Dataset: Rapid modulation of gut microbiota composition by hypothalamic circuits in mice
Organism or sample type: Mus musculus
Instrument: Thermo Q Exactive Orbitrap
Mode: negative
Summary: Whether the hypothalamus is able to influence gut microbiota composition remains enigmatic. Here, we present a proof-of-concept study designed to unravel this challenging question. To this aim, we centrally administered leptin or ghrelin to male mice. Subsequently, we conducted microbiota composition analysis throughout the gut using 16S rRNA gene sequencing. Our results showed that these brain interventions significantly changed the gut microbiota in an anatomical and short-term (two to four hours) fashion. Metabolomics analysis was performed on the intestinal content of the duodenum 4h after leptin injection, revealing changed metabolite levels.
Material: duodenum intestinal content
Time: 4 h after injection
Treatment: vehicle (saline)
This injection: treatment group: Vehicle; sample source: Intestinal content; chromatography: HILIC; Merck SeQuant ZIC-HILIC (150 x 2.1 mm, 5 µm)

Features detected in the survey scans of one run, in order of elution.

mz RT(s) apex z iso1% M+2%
168.0288 695 9.4e5 - - -
217.0835 695 4.2e5 - - -
146.0294 695 4.0e5 - - -
68.9958 695 3.3e5 - - -
267.0984 695 2.9e5 - - -
90.9804 695 2.5e5 - - -
467.3017 695 6.0e4 - - -
178.9737 699 5.3e5 - - -
414.0434 699 4.5e5 - - -
112.9542 699 2.8e5 - - -
482.0305 699 1.9e5 - - -
186.0391 699 1.9e5 - - -
112.9946 699 1.7e5 - - -
112.9782 699 1.5e5 - - -
113.0006 699 8.5e4 - - -
181.0382 699 7.2e4 - - -
148.0450 702 8.7e5 - - -
792.8632 702 6.3e5 - - -
157.0129 702 4.9e5 - - -
127.0026 702 2.6e5 - - -
102.9579 702 2.5e5 - - -
262.9758 702 1.8e5 - - -
550.0173 702 1.3e5 - - -
62.2413 702 1.3e5 - - -
522.9143 702 1.2e5 - - -
238.9321 702 1.1e5 - - -
156.0295 702 9.7e4 - - -
306.9191 702 9.2e4 - - -
268.9418 702 8.8e4 - - -
314.9473 702 5.7e4 - - -
112.9555 705 3.0e5 - - -
112.9807 705 2.3e5 - - -
84.9912 705 1.2e5 - - -
104.9551 705 1.0e5 - - -
265.9504 705 8.7e4 - - -
194.9894 705 8.5e4 - - -
197.9639 705 6.5e4 - - -
349.0242 711 9.3e5 - - -
391.0163 711 3.7e5 - - -
127.0527 711 2.2e5 - - -
196.0293 711 1.5e5 - - -
214.0395 711 5.7e4 - - -
129.9770 715 7.7e5 - - -
193.0361 715 6.4e5 - - -
68.9958 715 3.5e5 - - -
261.0227 715 1.2e5 - - -
90.9819 718 3.0e5 - - -
372.1895 718 2.2e5 - - -
108.0436 721 5.9e5 - - -
74.0249 721 5.4e5 - - -
113.0370 721 5.3e5 - - -
304.0788 721 3.7e5 - - -
164.0400 721 2.0e5 - - -
114.0209 721 1.8e5 - - -
78.9593 721 6.9e4 - - -
269.0883 721 5.1e4 - - -
308.0990 721 4.9e4 - - -
450.2859 721 2.9e4 - - -
154.9998 724 4.5e5 - - -
217.0834 724 2.4e5 - - -
238.9945 724 1.6e5 - - -
236.0054 724 3.7e4 - - -
301.2385 724 3.4e4 - - -
153.0317 724 3.0e4 - - -
311.2227 724 3.0e4 - - -
200.0185 728 3.5e5 - - -
222.0000 728 2.5e5 - - -
165.0422 728 2.1e5 - - -
246.1096 728 1.3e5 - - -
125.0018 728 9.5e4 - - -
82.9546 728 8.7e4 - - -
192.0675 728 5.1e4 - - -
169.0631 728 3.1e4 - - -
91.0277 731 3.9e5 - - -
68.9958 731 3.5e5 - - -
505.2255 731 3.1e5 - - -
90.9805 731 2.8e5 - - -
207.0451 731 1.4e5 - - -
304.1151 731 1.2e5 - - -
333.0594 731 1.2e5 - - -
91.0189 731 1.0e5 - - -
432.2104 731 8.1e4 - - -
289.9870 731 7.9e4 - - -
126.0210 731 5.0e4 - - -
183.0564 731 3.4e4 - - -
197.0570 731 3.4e4 - - -
451.2698 731 2.8e4 - - -
248.9605 734 2.6e5 - - -
218.9641 734 1.9e5 - - -
172.9588 734 1.7e5 - - -
83.0256 734 1.5e5 - - -
174.0030 734 1.4e5 - - -
182.9976 734 1.2e5 - - -
90.9899 734 1.0e5 - - -
160.0448 734 1.0e5 - - -
125.0023 734 7.6e4 - - -
185.0133 734 7.1e4 - - -
187.0090 734 3.6e4 - - -
99.0095 734 3.5e4 - - -
126.9063 734 3.3e4 - - -
